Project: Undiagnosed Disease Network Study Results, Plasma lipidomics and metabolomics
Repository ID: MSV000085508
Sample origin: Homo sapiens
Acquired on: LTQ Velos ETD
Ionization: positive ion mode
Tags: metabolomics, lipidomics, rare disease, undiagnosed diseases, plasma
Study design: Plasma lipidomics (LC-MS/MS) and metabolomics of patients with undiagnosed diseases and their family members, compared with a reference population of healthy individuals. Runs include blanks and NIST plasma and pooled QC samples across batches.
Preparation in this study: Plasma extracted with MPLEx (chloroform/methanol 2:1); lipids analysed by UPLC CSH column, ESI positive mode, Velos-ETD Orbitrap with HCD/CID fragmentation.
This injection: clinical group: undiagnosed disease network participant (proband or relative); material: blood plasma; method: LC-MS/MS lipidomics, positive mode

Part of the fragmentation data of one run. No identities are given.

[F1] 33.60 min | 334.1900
strong (>30%): 316.2753 317.1630 215.1854 274.1540
medium (5-30%): 288.3428 115.1213 157.1163 123.0980 276.1179 249.0614 306.1903 275.2606 298.2558 113.1460 167.0752 290.3102 299.3011 247.0956

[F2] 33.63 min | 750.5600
strong (>30%): 732.7349 690.0742 733.7115 692.3041 665.4321
medium (5-30%): 714.5812 690.8101 731.8871 715.6191 620.2712 283.2923 523.6703 676.5374 706.2362 707.0986 687.3504 693.2658 591.5732

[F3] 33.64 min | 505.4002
strong (>30%): 487.3335 445.2392 488.2638
medium (5-30%): 447.2141 469.2691 417.1889 461.4466 459.2717 460.8200 329.2680 443.4598 431.2210 448.1948 462.3137 391.2987 446.3680 405.0318 337.1801

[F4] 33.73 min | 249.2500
strong (>30%): 132.1533
medium (5-30%): 118.1384 231.1975
weak (<5%): 189.2124 203.2090

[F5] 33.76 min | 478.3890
strong (>30%): 461.3236 460.4218 419.1796
medium (5-30%): 418.2732 421.2034 420.1891 433.3553 391.2480 443.3483 393.0289 442.5417 434.4559 435.3053 459.3630 417.2876 348.3119 415.2271 347.0709

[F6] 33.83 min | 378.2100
strong (>30%): 360.2592 361.1963 318.0840
medium (5-30%): 319.1452 115.0482 99.1349 141.0648 157.2058 320.1795 343.2557 123.1256 113.1482 111.0954 248.1944 334.2526 290.2083 336.1764 335.2216

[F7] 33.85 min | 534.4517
strong (>30%): 517.3982 516.4864
medium (5-30%): 474.1711 475.1294 525.2893 476.3120 477.2577 499.3465 449.1590 526.0515 446.3800 417.1553 453.1814 515.7891 490.3305 452.2826 473.3995 347.2278

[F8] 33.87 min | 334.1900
strong (>30%): 316.2090 317.1517 215.1888
medium (5-30%): 274.2209 115.1051 97.0983 249.1883 276.1591 299.2120 304.1395 169.0985 292.1280 157.1127 298.3686 113.0581 123.1247 171.1328 306.3330

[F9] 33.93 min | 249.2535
strong (>30%): 132.1564
medium (5-30%): 118.1235 231.1319
weak (<5%): 203.2548

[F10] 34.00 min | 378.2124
strong (>30%): 360.2790 361.2233 318.1767 319.1423
medium (5-30%): 99.0824 115.1545 157.0901 320.2597 248.1906 97.1070 334.1588 332.2240 123.1309 113.1184 316.2000 342.2319 195.1256 293.0551
